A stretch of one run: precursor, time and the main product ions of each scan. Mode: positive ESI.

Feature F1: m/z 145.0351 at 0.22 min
59.9409 17
75.9356 8
93.9460 5
97.0076 11
115.9541 13
117.9696 9
118.9673 7
122.0192 100
128.0191 5
133.9646 23

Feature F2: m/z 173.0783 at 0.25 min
57.0702 7
64.0615 6
90.9031 7
90.9268 6
117.9694 44
120.0232 10
149.9405 9
149.9601 29
150.0145 16
173.0782 100

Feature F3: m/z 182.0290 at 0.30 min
80.9452 4
113.9637 5
116.9661 21
130.9818 17
141.0022 2
144.9973 8
156.9977 7
158.0177 2
159.0132 100
160.0137 5

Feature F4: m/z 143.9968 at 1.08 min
56.9651 3
84.9598 100
97.0076 9
102.9703 23
116.0016 3
120.0236 14
120.9810 13
121.9665 3
122.0192 66
134.0122 6

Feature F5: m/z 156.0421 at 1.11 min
72.9374 21
74.0966 17
83.9295 4
90.9477 6
113.9639 28
114.9656 3
115.9642 11
130.0629 6
131.9744 15
156.0423 100

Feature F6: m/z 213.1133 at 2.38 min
51.8124 3
76.3685 3
88.0757 13
88.3431 3
132.2324 3
141.0003 3
213.1132 100

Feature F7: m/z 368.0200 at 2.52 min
119.8600 6
326.9904 15
345.0006 100
363.0103 13

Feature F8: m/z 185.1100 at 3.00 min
84.9598 100
90.1129 4
102.9701 9
120.9807 6
134.0119 4
143.9964 9
162.0071 27

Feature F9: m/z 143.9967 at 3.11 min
56.9652 6
79.0180 5
84.9597 100
97.0077 7
102.9701 25
120.0234 12
120.9809 11
121.9660 8
122.0192 63
134.0124 8

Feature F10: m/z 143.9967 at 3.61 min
79.0180 9
84.9598 100
88.0232 5
97.0076 5
102.9703 25
120.0236 12
120.9808 12
121.9662 8
122.0192 57
134.0124 7

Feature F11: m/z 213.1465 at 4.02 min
50.9250 5
88.0755 12
121.8933 8
149.9406 27
154.8951 7
213.1455 100

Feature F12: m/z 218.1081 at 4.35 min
203.0855 27
204.2096 2
218.1090 100

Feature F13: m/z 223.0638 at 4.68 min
75.9517 35
103.9933 37
116.0529 100
127.0115 49
200.9730 50
204.0076 43
213.0816 51

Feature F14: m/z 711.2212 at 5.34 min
276.0905 5
316.0860 12
334.0984 2
370.0615 5
398.0909 100
399.0937 10
416.1014 37

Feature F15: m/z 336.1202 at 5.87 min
75.0109 6
80.9480 23
117.8867 6
148.1351 6
186.9539 5
226.7832 5
267.8118 6
268.8268 6
336.1207 100

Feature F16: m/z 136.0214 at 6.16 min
51.0097 1
70.9420 2
76.9281 3
81.0699 3
91.0541 4
93.0700 3
95.0606 2
107.0854 3
109.0760 4
136.0216 100

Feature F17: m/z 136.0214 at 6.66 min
76.9282 4
91.0542 3
93.0698 3
94.8995 2
95.0854 2
105.0704 2
107.0854 2
109.0759 4
111.9679 2
136.0215 100

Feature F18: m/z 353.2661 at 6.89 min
73.9609 5
93.0376 5
230.1402 22
353.2659 100

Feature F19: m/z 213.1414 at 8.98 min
88.0755 5
90.9031 5
121.9565 4
131.9297 36
145.0425 5
149.9404 100
167.9513 4
172.9565 3
195.1316 3
213.1418 24

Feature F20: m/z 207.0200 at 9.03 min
113.9637 3
115.9640 100
116.9723 6
133.9746 38
156.9901 3
165.1133 5
165.9910 7
184.0014 11

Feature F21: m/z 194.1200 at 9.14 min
58.0656 28
124.9690 6
129.9779 4
130.9660 10
134.1108 4
135.0439 100
137.0896 4
148.9769 47

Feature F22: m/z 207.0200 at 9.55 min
115.9641 100
116.9717 2
133.9746 42
156.9905 5
165.1132 6
165.9912 7
184.0014 12

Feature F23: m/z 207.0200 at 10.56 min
115.9640 100
116.9722 5
133.9746 36
156.9903 2
165.9912 6
184.0012 10

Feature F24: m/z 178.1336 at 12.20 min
102.9480 4
119.0488 3
131.9740 11
132.9586 3
140.9517 4
149.9847 7
154.9709 2
155.9746 15
172.9529 6
178.1340 100

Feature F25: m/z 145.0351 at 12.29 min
62.9294 8
84.9598 17
97.0077 8
102.9702 4
103.9555 4
118.9674 3
121.9661 53
122.0192 100
123.0228 2
140.0296 4

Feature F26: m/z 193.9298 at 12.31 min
58.0655 33
107.0492 4
111.0773 3
111.9683 4
135.0439 100
141.9710 11
170.9138 7
170.9729 7
188.9248 46
193.9300 24

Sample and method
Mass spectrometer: Q Exactive
Study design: Human stool metabolomics from healthy adults sampled at baseline and during sleep restriction or sleep loss. Samples were collected at two visits, with repeated injections of each sample. Blanks, wash runs and a standard mix serve as controls.
Preparation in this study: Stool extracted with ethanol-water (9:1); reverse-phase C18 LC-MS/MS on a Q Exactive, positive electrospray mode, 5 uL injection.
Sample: method: C18 reverse phase, positive mode, Q Exactive; material: six sulfonamide standard mix; run type: standard; extract: methanol-water (1:1)
Dataset: ONR Primary - Stool
